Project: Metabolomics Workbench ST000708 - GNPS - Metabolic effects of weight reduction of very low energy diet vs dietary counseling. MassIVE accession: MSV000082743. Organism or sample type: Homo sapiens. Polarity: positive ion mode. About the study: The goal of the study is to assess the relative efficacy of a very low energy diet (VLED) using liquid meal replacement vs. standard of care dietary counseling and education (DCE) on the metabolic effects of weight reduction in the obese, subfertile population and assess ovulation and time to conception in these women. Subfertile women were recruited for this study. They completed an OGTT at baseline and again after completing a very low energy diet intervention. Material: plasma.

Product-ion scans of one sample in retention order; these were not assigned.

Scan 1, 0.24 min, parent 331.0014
91.055	13
92.056	6
92.072	4
98.984	83
149.023	20
150.026	18
174.988	26
176.988	40
205.080	5
206.090	9
230.009	7
240.078	8
252.998	30
254.990	23
286.981	5
314.148	33
314.168	4
331.001	100

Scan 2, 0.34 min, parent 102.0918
60.045	100
60.080	3
102.089	66

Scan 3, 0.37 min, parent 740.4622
133.085	6
136.946	2
177.110	10
276.911	2
292.873	5
294.873	3
314.989	4
316.927	3
330.971	2
360.961	3
494.949	4
522.901	1
558.806	1
576.971	5
642.985	3
723.425	22
723.492	5
740.461	100

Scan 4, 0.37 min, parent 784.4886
177.111	5
276.911	5
294.874	9
300.950	7
316.923	6
440.908	16
456.886	10
506.804	9
522.911	12
530.819	5
554.877	13
562.926	7
588.904	8
638.851	8
686.914	12
724.359	6
767.481	22
784.491	100

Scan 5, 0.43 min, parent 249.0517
83.089	2
111.059	3
122.998	8
128.956	8
150.978	6
166.948	49
189.008	10
249.051	100

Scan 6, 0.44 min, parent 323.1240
94.939	4
98.972	12
127.084	13
160.904	42
176.873	47
216.863	38
241.074	12
260.854	13
262.983	100
323.122	56

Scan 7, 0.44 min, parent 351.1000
160.901	8
250.140	3
351.101	100

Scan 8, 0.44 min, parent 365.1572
144.926	18
160.900	16
176.872	22
302.931	3
348.223	48
365.154	100

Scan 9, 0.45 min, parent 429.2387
105.069	5
369.130	26
412.185	41
429.240	100

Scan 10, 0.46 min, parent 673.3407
425.130	8
427.129	5
641.255	7
641.275	13
673.339	100

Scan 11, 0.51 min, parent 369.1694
105.070	17
105.089	8
155.083	7
369.173	100

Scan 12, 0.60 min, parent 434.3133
59.063	7
107.085	3
119.085	29
120.089	25
121.090	4
135.080	14
136.083	8
137.086	6
282.154	3
283.145	4
389.178	2
399.206	2
404.162	2
416.215	5
417.216	100
434.312	79

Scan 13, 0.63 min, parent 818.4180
119.086	10
135.076	3
281.135	6
295.112	2
387.180	20
397.215	3
404.204	17
415.210	100
432.235	58
818.418	36

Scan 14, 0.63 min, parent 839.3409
425.138	17
453.163	100
453.200	3
463.366	47
464.364	44
839.335	18

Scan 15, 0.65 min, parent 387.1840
93.071	1
105.070	28
119.048	2
121.065	4
147.115	2
175.014	26
227.050	2
231.076	3
267.121	2
275.068	7
331.130	65
369.167	1
387.189	100

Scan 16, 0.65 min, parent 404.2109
105.070	9
121.065	5
175.015	12
231.080	3
267.121	3
275.065	6
331.130	55
387.190	100
404.212	12

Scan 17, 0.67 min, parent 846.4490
119.083	9
281.138	6
415.212	100
415.249	2
432.244	33

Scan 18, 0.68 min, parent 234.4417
55.062	7
58.072	15
86.097	100
111.043	6
111.119	6
113.951	4
173.081	28
174.017	8
199.093	3
199.134	38
199.175	8
217.106	75
217.137	9
217.145	14

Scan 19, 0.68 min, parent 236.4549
58.068	8
59.071	3
86.098	100
87.101	63

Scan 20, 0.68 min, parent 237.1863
58.069	3
59.071	1
86.097	29
87.100	27
88.103	6
98.975	1
158.990	1
237.187	100

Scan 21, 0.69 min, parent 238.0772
84.085	21
86.101	100
87.098	90
88.106	16
98.974	17
109.059	6
136.923	27
160.028	22
165.088	22

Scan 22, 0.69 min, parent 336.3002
86.097	12
102.128	17
235.181	100
336.301	4

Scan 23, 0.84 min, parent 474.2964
59.062	4
88.114	17
111.044	2
211.139	3
229.144	3
331.127	2
332.137	1
353.926	2
388.182	2
413.950	2
413.993	2
432.188	4
439.253	3
439.279	3
439.438	2
457.215	3
457.279	22
474.299	100

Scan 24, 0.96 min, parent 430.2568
88.113	100
102.126	7
350.331	4
369.923	5
430.257	72

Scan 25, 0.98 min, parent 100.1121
53.042	4
55.058	100
58.070	4
83.087	80
100.114	94

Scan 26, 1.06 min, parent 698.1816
498.148	4
521.144	10
550.180	3
594.166	23
638.155	100
656.168	5
698.178	47

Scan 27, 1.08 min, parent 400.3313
61.086	1
85.028	5
86.033	3
88.113	24
221.226	1
238.233	1
256.970	1
257.165	1
299.183	1
340.245	1
341.263	3
400.334	100

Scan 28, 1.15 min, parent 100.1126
53.042	4
55.057	99
58.070	6
83.088	85
100.115	100

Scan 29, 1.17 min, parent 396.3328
57.073	4
85.100	3
89.063	11
133.082	9
133.094	6
177.117	3
185.188	6
229.978	5
239.147	14
253.120	2
335.993	5
379.244	4
379.302	100

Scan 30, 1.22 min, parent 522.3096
98.975	7
124.989	3
183.000	13
184.072	30
185.079	11
185.102	3
186.079	7
200.059	3
319.194	100
403.221	8
448.217	2
462.289	2
463.237	81

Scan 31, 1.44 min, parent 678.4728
559.153	2
559.178	3
616.178	4
617.176	13
618.184	100
661.456	2
678.475	24

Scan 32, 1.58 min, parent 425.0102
85.026	34
85.031	16
172.978	100
172.994	78
175.918	45
202.954	28
214.986	7
216.967	7
216.985	14
244.922	13
260.959	16
276.930	24
320.912	26
320.989	17
364.922	28
369.051	28
378.893	9

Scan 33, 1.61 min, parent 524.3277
98.976	2
124.994	1
182.996	7
184.072	7
200.064	1
303.200	1
321.209	28
363.220	1
377.237	1
405.230	3
421.261	5
423.214	1
464.305	1
465.255	36
468.277	1
522.641	2
522.673	2
524.326	100

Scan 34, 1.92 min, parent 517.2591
104.108	12
119.084	23
457.297	13
458.296	100
517.261	56

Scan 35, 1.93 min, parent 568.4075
104.107	2
184.072	12
492.343	6
510.355	100
568.409	11

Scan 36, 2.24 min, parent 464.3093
73.046	3
149.057	2
292.298	17
310.302	10
310.330	3
342.034	4
343.013	11
390.281	4
429.106	4
431.083	10
431.101	4
446.301	3
446.314	7
447.103	6
447.121	14
447.214	3
447.338	2
464.311	100

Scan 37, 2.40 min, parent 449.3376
59.063	36
362.219	3
432.284	3
432.293	10
440.815	16
449.334	100

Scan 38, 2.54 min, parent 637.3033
337.022	6
393.084	6
469.116	3
525.180	19
581.243	58
637.306	100

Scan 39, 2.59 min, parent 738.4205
100.113	2
101.114	1
102.092	1
102.129	12
337.023	1
525.177	1
581.241	6
637.305	16
659.289	1
738.416	100

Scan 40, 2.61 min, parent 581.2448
175.016	1
239.045	1
337.023	10
393.066	1
393.084	2
393.103	1
440.341	1
469.118	7
525.180	20
581.238	100

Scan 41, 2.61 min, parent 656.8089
393.091	3
394.085	3
525.182	9
526.184	7
527.190	14
581.238	39
582.247	16
583.242	37
584.252	13
616.197	3
637.302	93
638.306	13
639.310	100
640.311	45
648.286	4
654.321	5
654.348	6
656.811	22

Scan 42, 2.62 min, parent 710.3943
74.097	12
581.244	2
625.158	1
637.293	5
637.321	5
650.130	21
659.282	8
710.389	100

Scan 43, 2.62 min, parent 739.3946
100.113	8
102.092	10
102.129	78
103.091	4
103.133	14
526.187	11
581.230	23
582.229	33
637.297	15
638.305	100
659.278	8
659.295	8
737.084	3

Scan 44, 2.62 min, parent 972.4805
525.182	2
581.238	16
637.302	100
638.308	10
654.327	25
655.331	3
972.475	16

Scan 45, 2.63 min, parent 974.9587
581.244	15
581.271	3
637.305	100
638.304	17
639.308	7
640.318	2
654.331	13
655.330	3
659.284	74
660.292	8
966.439	4
974.953	46

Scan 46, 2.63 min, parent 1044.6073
391.285	7
581.239	11
637.302	100
654.331	39
1044.612	24

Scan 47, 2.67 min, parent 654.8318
337.022	3
393.085	3
469.116	2
525.178	10
526.183	7
581.241	34
582.245	32
637.303	65
638.306	100

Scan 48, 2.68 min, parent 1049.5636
301.136	2
413.266	53
581.259	2
638.305	2
659.285	40
1049.562	100

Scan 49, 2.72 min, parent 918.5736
282.262	2
525.186	4
581.239	32
637.304	100
918.580	78

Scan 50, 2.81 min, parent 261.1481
96.995	5
98.976	100
99.979	31
140.003	39
141.005	47
141.045	5
159.001	18
159.035	20
159.997	47
160.034	5
244.159	8

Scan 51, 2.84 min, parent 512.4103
89.057	6
133.083	6
177.117	7
287.928	3
327.202	59
512.412	100

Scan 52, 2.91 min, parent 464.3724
74.098	71
88.115	10
147.066	11
207.035	15
283.922	6
326.974	10
341.018	36
342.013	8
343.017	66
379.296	11
391.289	7
406.264	6
429.073	15
431.089	44
447.113	73
447.145	9
447.362	10
464.369	100

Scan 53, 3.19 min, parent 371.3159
57.072	12
57.082	10
59.062	5
71.093	22
73.047	6
83.051	15
101.023	15
101.066	7
111.042	26
129.054	81
129.067	11
147.063	10
241.177	15
355.067	28
371.319	100

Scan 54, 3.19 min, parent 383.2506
323.223	100
324.226	3
383.253	32

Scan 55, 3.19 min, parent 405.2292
271.268	5
323.224	27
327.299	21
345.307	16
405.228	100

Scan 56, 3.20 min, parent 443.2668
309.210	55
323.225	100
324.234	4
341.230	3
383.251	26
383.290	5
443.270	48

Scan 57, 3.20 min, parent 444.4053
100.113	7
185.115	7
309.218	14
310.214	36
315.167	3
315.244	3
323.227	23
324.228	100
384.247	3
384.257	13
427.325	5

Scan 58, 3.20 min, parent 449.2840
59.063	92
104.993	5
367.281	100
389.227	10
389.267	17
449.279	58

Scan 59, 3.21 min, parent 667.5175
309.208	18
323.228	18
383.242	5
607.497	14
665.382	1
667.517	100

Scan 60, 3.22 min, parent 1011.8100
309.210	7
383.262	2
635.493	2
653.510	3
667.515	75
727.532	11
1011.809	100

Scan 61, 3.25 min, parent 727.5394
309.211	12
323.226	17
383.243	4
443.268	13
607.493	20
667.516	100
727.533	6

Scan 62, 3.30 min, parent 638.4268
59.064	26
165.032	1
297.119	1
353.178	3
553.268	1
578.213	6
638.423	100

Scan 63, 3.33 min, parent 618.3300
454.183	1
499.157	2
500.152	3
545.155	1
558.154	1
558.235	1
559.166	13
601.344	1
616.376	1
618.329	100

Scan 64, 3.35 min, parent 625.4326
133.089	1
219.016	2
221.084	4
222.087	2
235.174	4
370.120	1
503.211	3
505.181	4
521.201	15
521.231	1
527.392	7
547.287	3
563.223	1
565.184	4
581.226	2
607.352	2
625.432	100

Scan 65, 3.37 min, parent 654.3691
353.189	6
525.213	2
581.276	12
637.338	100
654.364	17

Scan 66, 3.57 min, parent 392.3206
57.072	2
71.087	3
113.132	2
121.027	2
149.023	100
150.026	52
167.033	12
168.037	6
279.158	3
280.162	7

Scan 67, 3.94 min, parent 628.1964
207.031	7
223.063	26
267.000	23
281.051	18
297.079	5
341.019	17
355.070	95
371.100	100
429.087	14
445.119	28
593.159	3
611.167	4
628.194	69

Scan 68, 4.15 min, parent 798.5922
113.133	2
149.023	20
167.034	6
184.072	3
261.148	4
279.160	9
391.284	100
408.308	3
780.543	3

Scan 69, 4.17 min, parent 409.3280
57.075	2
71.088	4
113.131	3
121.030	2
149.023	100
150.026	44
167.031	12
168.036	7
261.151	4
262.158	4
279.158	7
280.165	10
391.279	3
392.288	89
409.329	56

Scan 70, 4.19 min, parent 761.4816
179.105	3
219.174	86
614.171	3
688.389	5
744.455	8
761.485	100

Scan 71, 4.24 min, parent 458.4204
88.113	100
102.128	2
155.025	3
173.041	4
286.176	5
335.854	2
397.295	8
398.271	3
398.299	44
417.286	7
423.361	8
441.303	11
458.418	77

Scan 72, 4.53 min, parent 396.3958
59.062	100
321.318	2
338.340	26
360.305	2
396.393	69

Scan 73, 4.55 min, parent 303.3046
79.052	4
81.072	5
88.108	6
121.102	7
135.119	14
138.972	11
139.005	5
180.978	5
181.014	14
191.175	11
199.027	12
220.970	6
243.001	14
243.026	6
261.185	6
268.193	6
286.204	5
303.307	100

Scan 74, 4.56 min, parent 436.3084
71.088	1
98.973	1
149.023	17
167.034	4
261.144	2
279.158	4
372.249	3
374.276	7
376.288	56
380.275	1
391.283	20
419.313	2
419.333	1
436.311	100
